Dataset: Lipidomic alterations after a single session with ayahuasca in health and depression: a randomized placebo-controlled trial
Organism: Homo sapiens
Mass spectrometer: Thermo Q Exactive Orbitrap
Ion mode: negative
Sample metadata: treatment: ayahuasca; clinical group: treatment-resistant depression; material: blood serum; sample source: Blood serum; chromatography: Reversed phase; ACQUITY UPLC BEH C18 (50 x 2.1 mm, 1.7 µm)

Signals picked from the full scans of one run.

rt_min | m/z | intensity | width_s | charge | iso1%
9.98 | 461.2402 | 1.0e5 | 5 | - | -
10.00 | 361.1870 | 1.2e5 | 3 | - | -
10.00 | 159.1026 | 9.3e4 | 4 | - | -
10.01 | 645.5530 | 3.2e5 | 8 | - | -
10.01 | 653.5837 | 2.3e5 | 15 | - | -
10.01 | 271.2282 | 1.8e5 | 17 | - | -
10.01 | 216.9163 | 1.5e5 | 11 | - | -
10.01 | 661.3472 | 1.4e5 | 6 | - | -
10.01 | 407.2823 | 1.2e5 | 10 | - | -
10.01 | 187.1341 | 9.5e4 | 12 | - | -
10.02 | 603.3066 | 1.7e5 | 23 | - | -
10.02 | 343.1762 | 1.6e5 | 9 | - | -
10.02 | 301.1295 | 1.3e5 | 23 | - | -
10.02 | 465.0402 | 9.0e4 | 9 | - | -
10.03 | 200.1738 | 1.7e5 | 50 | - | -
10.03 | 457.9994 | 1.5e5 | 6 | - | -
10.03 | 213.0155 | 1.4e5 | 6 | - | -
10.03 | 677.6083 | 1.2e5 | 12 | - | -
10.03 | 287.1866 | 1.2e5 | 8 | - | -
10.04 | 252.9788 | 1.2e5 | 9 | - | -
10.06 | 141.0111 | 2.6e5 | 23 | - | -
10.06 | 486.3098 | 1.8e5 | 16 | - | -
10.06 | 301.0109 | 1.3e5 | 4 | - | -
10.06 | 216.0042 | 1.1e5 | 7 | - | -
10.06 | 465.3518 | 1.0e5 | 11 | - | -
10.07 | 127.0401 | 1.4e5 | 6 | - | -
10.07 | 478.9851 | 1.3e5 | 6 | - | -
10.07 | 100.9336 | 1.2e5 | 9 | - | -
10.08 | 239.1289 | 1.5e5 | 7 | - | -
10.09 | 621.5825 | 2.5e5 | 18 | - | -
10.09 | 229.1080 | 1.6e5 | 12 | - | -
10.09 | 869.6097 | 1.6e5 | 7 | - | -
10.09 | 285.2073 | 1.5e5 | 17 | - | -
10.09 | 619.5668 | 1.3e5 | 4 | - | -
10.10 | 474.8537 | 1.9e5 | 14 | - | -
10.10 | 217.1081 | 1.6e5 | 41 | - | -
10.10 | 224.0233 | 1.4e5 | 9 | - | -
10.11 | 141.0226 | 2.4e5 | 40 | - | -
10.11 | 243.1239 | 2.4e5 | 28 | - | -
10.11 | 403.2339 | 1.8e5 | 12 | - | -
10.11 | 303.1453 | 1.5e5 | 15 | - | -
10.11 | 375.8943 | 1.4e5 | 9 | - | -
10.11 | 173.1184 | 1.4e5 | 7 | - | -
10.11 | 333.1554 | 1.3e5 | 5 | - | -
10.13 | 319.0338 | 2.6e5 | 27 | - | -
10.13 | 375.1664 | 2.2e5 | 4 | - | -
10.13 | 283.1917 | 2.2e5 | 29 | - | -
10.13 | 509.3157 | 2.0e5 | 9 | - | -
10.13 | 419.2287 | 1.8e5 | 9 | - | -
10.13 | 327.2542 | 1.8e5 | 16 | - | -
10.13 | 375.2027 | 1.7e5 | 12 | - | -
10.13 | 651.2463 | 1.6e5 | 4 | - | -
10.13 | 331.1764 | 1.3e5 | 13 | - | -
10.14 | 621.3010 | 3.6e5 | 8 | - | -
10.14 | 537.3813 | 3.5e5 | 4 | - | -
10.14 | 829.2842 | 3.2e5 | 6 | - | -
10.14 | 681.3029 | 3.0e5 | 5 | - | -
10.14 | 828.2823 | 3.0e5 | 9 | - | -
10.14 | 409.4051 | 2.9e5 | 27 | - | -
10.14 | 377.0039 | 2.5e5 | 10 | - | -
10.14 | 345.1556 | 2.2e5 | 12 | - | -
10.14 | 301.1659 | 2.2e5 | 10 | - | -
10.14 | 690.5607 | 1.9e5 | 7 | - | -
10.14 | 431.0301 | 1.9e5 | 19 | - | -
10.14 | 428.9155 | 1.9e5 | 10 | - | -
10.14 | 343.1763 | 1.8e5 | 7 | - | -
10.14 | 301.0778 | 1.6e5 | 19 | - | -
10.14 | 693.2470 | 1.6e5 | 20 | - | -
10.14 | 399.2387 | 1.5e5 | 3 | - | -
10.14 | 453.3949 | 1.4e5 | 9 | - | -
10.15 | 380.0329 | 4.3e5 | 25 | - | -
10.15 | 389.0768 | 3.9e5 | 57 | - | -
10.15 | 561.3264 | 3.7e5 | 22 | - | -
10.15 | 733.5663 | 3.7e5 | 6 | - | -
10.15 | 339.2904 | 3.6e5 | 9 | - | -
10.15 | 363.0426 | 2.7e5 | 9 | - | -
10.15 | 287.0448 | 2.7e5 | 7 | - | -
10.15 | 853.5901 | 2.6e5 | 16 | - | -
10.15 | 767.2861 | 2.5e5 | 26 | - | -
10.15 | 199.0977 | 2.5e5 | 19 | - | -
10.15 | 465.4310 | 2.4e5 | 11 | - | -
10.15 | 473.2811 | 2.1e5 | 12 | - | -
10.15 | 201.0769 | 2.1e5 | 16 | - | -
10.15 | 361.1869 | 1.9e5 | 9 | - | -
10.15 | 411.3481 | 1.9e5 | 6 | - | -
10.15 | 403.1969 | 1.8e5 | 20 | - | -
10.15 | 259.1188 | 1.8e5 | 29 | - | -
10.15 | 371.1709 | 1.7e5 | 7 | - | -
10.15 | 825.3075 | 1.7e5 | 5 | - | -
10.15 | 490.2509 | 1.6e5 | 13 | - | -
10.15 | 199.1339 | 1.5e5 | 4 | - | -
10.16 | 357.1921 | 2.3e5 | 23 | - | -
10.16 | 300.2627 | 2.1e5 | 26 | - | -
10.16 | 168.0197 | 1.9e5 | 20 | - | -
10.16 | 389.1820 | 1.8e5 | 8 | - | -
10.16 | 241.1445 | 1.7e5 | 4 | - | -
10.16 | 305.1607 | 1.6e5 | 19 | - | -
10.16 | 369.3011 | 1.5e5 | 30 | - | -
10.16 | 245.1030 | 1.5e5 | 13 | - | -
10.16 | 645.5522 | 1.3e5 | 4 | - | -
10.16 | 471.2815 | 1.3e5 | 6 | - | -
10.16 | 112.9824 | 1.3e5 | 4 | - | -
10.18 | 461.2398 | 1.6e5 | 6 | - | -
10.18 | 275.0262 | 1.6e5 | 8 | - | -
10.18 | 391.3056 | 1.5e5 | 9 | - | -
10.19 | 144.1111 | 1.9e5 | 22 | - | -
10.19 | 217.0874 | 1.7e5 | 33 | - | -
10.19 | 269.0132 | 1.6e5 | 6 | - | -
10.20 | 766.3427 | 2.1e5 | 28 | - | -
10.20 | 202.9970 | 2.1e5 | 32 | - | -
10.21 | 837.3264 | 1.8e5 | 6 | - | -
10.21 | 407.1874 | 1.6e5 | 14 | - | -
10.21 | 393.1714 | 1.5e5 | 8 | - | -
10.22 | 213.0257 | 4.2e5 | 60 | - | -
10.22 | 141.0112 | 3.1e5 | 5 | - | -
10.22 | 354.0140 | 1.7e5 | 24 | - | -
10.22 | 562.2889 | 1.6e5 | 19 | - | -
10.24 | 572.8230 | 2.1e5 | 4 | - | -
10.25 | 169.9288 | 2.3e5 | 17 | - | -
10.25 | 276.9315 | 2.2e5 | 6 | - | -
10.25 | 332.8843 | 2.1e5 | 5 | - | -
10.25 | 468.8369 | 1.7e5 | 6 | - | -
10.25 | 621.0014 | 1.5e5 | 5 | - | -
10.26 | 299.1499 | 2.1e5 | 25 | - | -
10.26 | 224.0235 | 2.1e5 | 8 | - | -
10.26 | 402.0001 | 1.6e5 | 4 | - | -
10.27 | 478.9858 | 2.2e5 | 14 | - | -
10.27 | 487.2905 | 1.9e5 | 9 | - | -
10.27 | 445.2438 | 1.7e5 | 19 | - | -
10.28 | 203.9908 | 3.1e5 | 43 | - | -
10.28 | 364.8891 | 1.9e5 | 13 | - | -
10.28 | 537.0151 | 1.6e5 | 9 | - | -
10.28 | 140.9724 | 1.6e5 | 25 | - | -
10.29 | 217.0141 | 4.1e5 | 4 | - | -
10.29 | 537.3903 | 4.0e5 | 4 | - | -
10.29 | 228.0454 | 3.0e5 | 15 | - | -
10.29 | 180.0666 | 1.9e5 | 64 | - | -
10.29 | 217.1080 | 1.8e5 | 10 | - | -
10.29 | 146.0247 | 1.7e5 | 10 | - | -
10.29 | 300.2628 | 1.3e5 | 4 | - | -
10.31 | 393.2677 | 1.7e5 | 27 | - | -
10.31 | 416.9422 | 1.5e5 | 8 | - | -
10.32 | 423.4211 | 4.2e5 | 23 | - | -
10.32 | 312.8991 | 3.1e5 | 37 | - | -
10.32 | 402.9983 | 2.0e5 | 8 | - | -
10.32 | 257.1032 | 2.0e5 | 15 | - | -
10.32 | 113.0608 | 1.9e5 | 26 | - | -
10.33 | 562.2889 | 2.3e5 | 7 | - | -
10.33 | 271.2280 | 1.6e5 | 12 | - | -
10.33 | 323.2208 | 1.5e5 | 6 | - | -
10.34 | 331.1400 | 2.7e5 | 24 | - | -
10.34 | 441.0182 | 2.2e5 | 6 | - | -
10.34 | 350.9479 | 2.2e5 | 12 | - | -
10.34 | 465.3518 | 1.8e5 | 4 | - | -
10.34 | 693.3374 | 1.8e5 | 4 | - | -
10.34 | 361.1870 | 1.7e5 | 9 | - | -
10.36 | 593.3186 | 2.8e5 | 31 | - | -
10.36 | 211.1340 | 1.8e5 | 7 | - | -
10.37 | 174.9925 | 2.3e5 | 11 | - | -
10.37 | 375.2028 | 1.8e5 | 7 | - | -
10.37 | 124.8485 | 1.4e5 | 15 | - | -
10.38 | 284.0306 | 3.1e5 | 61 | - | -
10.38 | 403.1972 | 2.5e5 | 9 | - | -
10.38 | 341.1963 | 1.8e5 | 4 | - | -
10.39 | 689.5578 | 3.4e5 | 41 | - | -
10.39 | 202.0295 | 3.4e5 | 6 | - | -
10.39 | 973.7852 | 2.8e5 | 5 | 1 | 73
10.39 | 526.3313 | 2.8e5 | 19 | - | -
10.39 | 464.0159 | 2.3e5 | 11 | - | -
10.39 | 300.9121 | 1.7e5 | 4 | - | -
10.39 | 325.3114 | 1.6e5 | 4 | - | -
10.40 | 643.3556 | 4.0e5 | 21 | - | -
10.40 | 156.9985 | 2.2e5 | 13 | - | -
10.40 | 165.0409 | 1.8e5 | 4 | - | -
10.42 | 271.1190 | 2.5e5 | 24 | - | -
10.43 | 314.8735 | 3.5e5 | 18 | - | -
10.43 | 769.3168 | 3.4e5 | 16 | - | -
10.43 | 711.3432 | 3.0e5 | 16 | - | -
10.43 | 828.2830 | 2.9e5 | 5 | - | -
10.43 | 373.0106 | 2.8e5 | 29 | - | -
10.43 | 490.8191 | 2.1e5 | 8 | - | -
10.43 | 229.1079 | 2.0e5 | 5 | - | -
10.43 | 999.8364 | 2.0e5 | 4 | - | -
10.43 | 629.3018 | 1.7e5 | 5 | - | -
10.43 | 276.9314 | 1.5e5 | 6 | - | -
10.44 | 550.8400 | 4.1e5 | 40 | - | -
10.44 | 765.3412 | 3.9e5 | 11 | - | -
10.44 | 396.8764 | 3.9e5 | 18 | - | -
10.44 | 695.6306 | 3.2e5 | 6 | - | -
10.44 | 156.9442 | 3.1e5 | 46 | - | -
10.44 | 376.8913 | 2.5e5 | 21 | - | -
10.44 | 224.9930 | 2.3e5 | 21 | - | -
10.44 | 269.0131 | 2.2e5 | 14 | - | -
10.44 | 369.3012 | 2.2e5 | 23 | - | -
10.44 | 306.0266 | 2.1e5 | 11 | - | -
10.44 | 552.3645 | 1.9e5 | 6 | - | -
10.45 | 315.9275 | 4.0e5 | 33 | - | -
10.45 | 592.9217 | 3.4e5 | 38 | - | -
10.45 | 804.2625 | 3.2e5 | 9 | - | -
10.45 | 534.8210 | 2.9e5 | 14 | - | -
10.45 | 644.3574 | 2.6e5 | 4 | - | -
10.45 | 418.9548 | 2.6e5 | 23 | - | -
10.45 | 407.2831 | 2.5e5 | 6 | - | -
10.45 | 311.2957 | 2.3e5 | 16 | - | -
10.45 | 693.2471 | 2.1e5 | 6 | - | -
10.46 | 766.2878 | 3.9e5 | 21 | - | -
10.46 | 598.3512 | 3.7e5 | 23 | - | -
10.46 | 294.8885 | 3.7e5 | 36 | - | -
10.46 | 314.9158 | 3.7e5 | 28 | - | -
10.46 | 819.3135 | 3.4e5 | 14 | - | -
10.46 | 228.0455 | 3.0e5 | 6 | - | -
10.46 | 769.3672 | 2.9e5 | 9 | - | -
10.46 | 547.2614 | 2.7e5 | 19 | - | -
10.46 | 661.5260 | 2.5e5 | 41 | - | -
10.46 | 364.8895 | 2.4e5 | 6 | - | -
10.46 | 141.0615 | 2.4e5 | 46 | - | -
10.46 | 619.3502 | 2.3e5 | 7 | - | -
10.46 | 287.9118 | 2.1e5 | 19 | - | -
10.46 | 465.5762 | 1.9e5 | 8 | - | -
10.46 | 537.6784 | 1.9e5 | 6 | - | -
10.46 | 333.1555 | 1.8e5 | 5 | - | -
10.47 | 759.5662 | 4.2e5 | 14 | - | -
10.47 | 176.9810 | 3.8e5 | 22 | - | -
10.47 | 686.5692 | 2.6e5 | 22 | - | -
10.47 | 199.0977 | 2.6e5 | 16 | - | -
10.47 | 469.0298 | 1.9e5 | 6 | - | -
10.49 | 445.2577 | 3.2e5 | 15 | - | -
10.49 | 654.8080 | 2.3e5 | 10 | - | -
10.50 | 634.3283 | 3.2e5 | 15 | - | -
10.50 | 200.9452 | 2.9e5 | 33 | - | -
10.50 | 328.9590 | 2.9e5 | 26 | - | -
10.50 | 268.9016 | 2.8e5 | 37 | - | -
10.50 | 950.6103 | 2.7e5 | 11 | - | -
10.50 | 216.9182 | 2.5e5 | 45 | - | -
10.50 | 744.2961 | 2.5e5 | 27 | - | -
10.51 | 635.3244 | 3.9e5 | 20 | - | -
10.51 | 750.3041 | 3.6e5 | 24 | - | -
10.51 | 336.9520 | 3.6e5 | 39 | - | -
10.51 | 338.9135 | 3.0e5 | 27 | - | -
10.51 | 209.9341 | 2.7e5 | 26 | - | -
10.51 | 594.8587 | 2.0e5 | 7 | - | -
10.51 | 438.9669 | 1.9e5 | 6 | - | -
10.51 | 717.3386 | 1.9e5 | 5 | - | -
10.52 | 663.6298 | 3.9e5 | 14 | - | -
10.52 | 156.0013 | 3.6e5 | 43 | - | -
10.52 | 442.9799 | 3.4e5 | 38 | - | -
10.52 | 290.8836 | 3.0e5 | 31 | - | -
10.52 | 332.8841 | 3.0e5 | 11 | - | -
10.52 | 468.8368 | 2.7e5 | 8 | - | -
10.52 | 375.2939 | 2.7e5 | 37 | - | -
10.52 | 156.9985 | 2.7e5 | 13 | - | -
10.52 | 217.0881 | 2.5e5 | 15 | - | -
10.52 | 301.0109 | 2.5e5 | 24 | - | -
10.52 | 275.0265 | 2.1e5 | 9 | - | -
10.52 | 327.2541 | 2.0e5 | 6 | - | -
10.52 | 151.0400 | 2.0e5 | 12 | - | -
10.52 | 124.8477 | 1.9e5 | 11 | - | -
10.53 | 572.8769 | 3.6e5 | 23 | - | -
10.53 | 224.0235 | 2.9e5 | 13 | - | -
10.53 | 192.1395 | 2.8e5 | 26 | - | -
10.53 | 602.3105 | 2.6e5 | 11 | - | -
10.53 | 228.2050 | 2.6e5 | 50 | - | -
10.53 | 204.0000 | 2.5e5 | 25 | - | -
10.53 | 393.2681 | 2.4e5 | 9 | - | -
10.53 | 245.1031 | 2.1e5 | 6 | - | -
10.53 | 178.9429 | 1.9e5 | 7 | - | -
10.55 | 480.3256 | 4.2e5 | 14 | - | -
10.55 | 408.8700 | 4.2e5 | 36 | - | -
10.55 | 496.8906 | 3.5e5 | 31 | - | -
10.55 | 511.3307 | 3.1e5 | 28 | - | -
10.55 | 360.0169 | 2.9e5 | 14 | - | -
10.55 | 597.2173 | 2.8e5 | 16 | - | -
10.55 | 254.9065 | 2.7e5 | 8 | - | -
10.55 | 269.0133 | 2.6e5 | 7 | - | -
10.55 | 300.9122 | 2.5e5 | 7 | - | -
10.55 | 475.2548 | 2.4e5 | 6 | - | -
10.55 | 201.0769 | 2.4e5 | 19 | - | -
10.55 | 650.7997 | 2.0e5 | 5 | - | -
10.56 | 196.9943 | 4.2e5 | 36 | - | -
10.56 | 256.9461 | 4.0e5 | 46 | - | -
10.56 | 561.4527 | 3.9e5 | 6 | - | -
10.56 | 209.0044 | 3.4e5 | 29 | - | -
10.56 | 707.6563 | 3.2e5 | 8 | - | -
10.56 | 241.1445 | 3.0e5 | 12 | - | -
10.56 | 304.9643 | 2.8e5 | 27 | - | -
10.56 | 572.8228 | 2.7e5 | 14 | - | -
10.56 | 925.6288 | 2.5e5 | 9 | - | -
10.57 | 621.2078 | 3.4e5 | 24 | - | -
10.57 | 567.3783 | 3.3e5 | 24 | - | -
10.57 | 510.9185 | 3.3e5 | 46 | - | -
10.57 | 313.9312 | 2.8e5 | 26 | - | -
10.57 | 547.2612 | 2.7e5 | 6 | - | -
10.57 | 140.9723 | 2.3e5 | 14 | - | -
10.57 | 333.1555 | 2.0e5 | 5 | - | -
10.58 | 353.9299 | 2.9e5 | 28 | - | -
10.58 | 243.1238 | 2.8e5 | 19 | - | -
10.58 | 473.2795 | 2.6e5 | 7 | - | -
10.59 | 901.5981 | 2.5e5 | 9 | - | -
10.59 | 283.1916 | 2.4e5 | 5 | - | -
10.59 | 352.8474 | 2.3e5 | 5 | - | -
10.59 | 378.9852 | 2.2e5 | 31 | - | -
10.60 | 375.8944 | 3.8e5 | 35 | - | -
10.60 | 350.8503 | 3.8e5 | 36 | - | -
10.60 | 621.4737 | 3.4e5 | 12 | - | -
10.60 | 689.3089 | 3.4e5 | 19 | - | -
10.60 | 563.2767 | 3.2e5 | 16 | - | -
10.60 | 255.9607 | 2.1e5 | 8 | - | -
10.62 | 158.1267 | 3.4e5 | 49 | - | -
10.62 | 478.9855 | 2.9e5 | 20 | - | -
10.62 | 401.9994 | 2.6e5 | 7 | - | -
10.62 | 341.1962 | 2.5e5 | 10 | - | -
10.62 | 389.2903 | 2.1e5 | 8 | - | -
10.62 | 604.2528 | 1.9e5 | 6 | - | -
10.62 | 319.0338 | 1.9e5 | 9 | - | -
10.63 | 643.5550 | 3.6e5 | 31 | - | -
10.63 | 556.8569 | 3.5e5 | 45 | - | -
10.63 | 545.4577 | 3.2e5 | 6 | - | -
10.63 | 407.2830 | 2.9e5 | 10 | - | -
10.63 | 252.9788 | 2.8e5 | 19 | - | -
10.63 | 275.1499 | 2.2e5 | 4 | - | -
10.63 | 211.1341 | 2.1e5 | 4 | - | -
10.63 | 445.2432 | 1.7e5 | 6 | - | -
10.64 | 291.0077 | 3.9e5 | 44 | - | -
10.64 | 711.3042 | 3.5e5 | 30 | 1 | 62
10.64 | 372.8864 | 3.3e5 | 41 | - | -
10.64 | 472.9171 | 3.0e5 | 39 | - | -
10.64 | 751.3059 | 2.5e5 | 7 | - | -
10.64 | 172.1424 | 1.9e5 | 5 | - | -
10.65 | 484.3128 | 3.1e5 | 21 | - | -
10.65 | 316.9246 | 3.0e5 | 30 | - | -
10.65 | 223.0285 | 2.9e5 | 4 | - | -
10.65 | 275.9716 | 2.3e5 | 5 | - | -
10.65 | 271.2282 | 1.9e5 | 11 | - | -
10.66 | 314.9807 | 3.7e5 | 39 | - | -
10.66 | 512.8558 | 3.1e5 | 27 | - | -
10.66 | 561.3267 | 2.9e5 | 9 | - | -
10.66 | 101.0608 | 2.8e5 | 18 | - | -
10.66 | 224.9930 | 2.7e5 | 9 | - | -
10.66 | 366.2704 | 2.5e5 | 8 | - | -
10.66 | 742.3008 | 2.0e5 | 5 | - | -
10.68 | 259.1189 | 2.6e5 | 11 | - | -
10.68 | 608.4537 | 2.2e5 | 5 | - | -
10.68 | 257.0521 | 2.0e5 | 4 | - | -
10.68 | 876.3032 | 1.9e5 | 5 | - | -
10.69 | 453.2964 | 2.9e5 | 5 | - | -
10.69 | 253.2174 | 2.8e5 | 6 | - | -
10.69 | 761.7027 | 2.5e5 | 5 | - | -
10.69 | 276.9589 | 2.2e5 | 11 | - | -
10.69 | 343.1764 | 2.1e5 | 17 | - | -
10.70 | 674.3499 | 4.2e5 | 21 | - | -
10.70 | 724.2878 | 3.9e5 | 20 | - | -
10.70 | 688.3106 | 3.6e5 | 36 | - | -
10.70 | 630.3424 | 3.3e5 | 31 | - | -
10.70 | 769.3673 | 3.3e5 | 9 | - | -
10.70 | 354.9259 | 2.7e5 | 12 | - | -
10.70 | 178.1238 | 2.5e5 | 6 | - | -
10.70 | 709.3455 | 2.4e5 | 4 | - | -
10.71 | 725.2848 | 4.0e5 | 23 | - | -
10.71 | 418.9676 | 4.0e5 | 45 | - | -
10.71 | 820.5985 | 3.8e5 | 20 | - | -
10.71 | 549.5256 | 3.4e5 | 42 | - | -
10.72 | 428.9154 | 4.3e5 | 30 | - | -
10.72 | 625.5045 | 4.2e5 | 5 | - | -
10.72 | 275.0265 | 3.4e5 | 13 | - | -
10.72 | 440.9497 | 3.3e5 | 33 | - | -
10.72 | 703.6609 | 3.2e5 | 11 | - | -
10.72 | 839.3262 | 3.1e5 | 19 | - | -
10.74 | 121.9441 | 3.7e5 | 46 | - | -
10.74 | 572.8769 | 2.6e5 | 18 | - | -
10.74 | 211.1341 | 1.8e5 | 4 | - | -
10.75 | 300.0809 | 3.8e5 | 73 | - | -
10.75 | 492.9624 | 3.4e5 | 40 | - | -
10.75 | 693.3382 | 3.2e5 | 21 | - | -
10.75 | 350.9478 | 2.9e5 | 33 | - | -
10.75 | 203.9827 | 2.9e5 | 31 | - | -
10.76 | 302.9992 | 3.8e5 | 69 | - | -
10.76 | 612.3672 | 2.9e5 | 21 | - | -
10.76 | 252.9789 | 2.6e5 | 4 | - | -
10.76 | 670.5739 | 2.6e5 | 7 | - | -
10.76 | 598.9385 | 2.5e5 | 16 | - | -
10.76 | 243.1601 | 2.1e5 | 10 | - | -
10.76 | 435.8614 | 2.1e5 | 7 | - | -
10.77 | 478.9340 | 4.1e5 | 47 | - | -
10.77 | 749.7025 | 3.3e5 | 9 | - | -
10.77 | 334.9387 | 3.3e5 | 31 | - | -
10.77 | 216.0044 | 3.0e5 | 36 | - | -
10.77 | 715.3956 | 2.3e5 | 7 | - | -
10.78 | 873.3028 | 3.7e5 | 20 | - | -
10.78 | 334.9930 | 3.6e5 | 44 | - | -
10.78 | 264.1606 | 2.1e5 | 16 | - | -
10.79 | 457.9992 | 3.4e5 | 41 | - | -
10.79 | 500.9166 | 2.7e5 | 23 | - | -
10.79 | 345.1921 | 2.5e5 | 7 | - | -
10.79 | 316.9245 | 2.3e5 | 10 | - | -
10.81 | 257.0520 | 2.7e5 | 29 | - | -
10.81 | 298.2470 | 2.6e5 | 7 | - | -
10.81 | 318.0368 | 2.6e5 | 6 | - | -
10.81 | 389.2903 | 2.4e5 | 7 | - | -
10.81 | 140.9725 | 2.2e5 | 27 | - | -
10.81 | 209.0672 | 2.0e5 | 6 | - | -
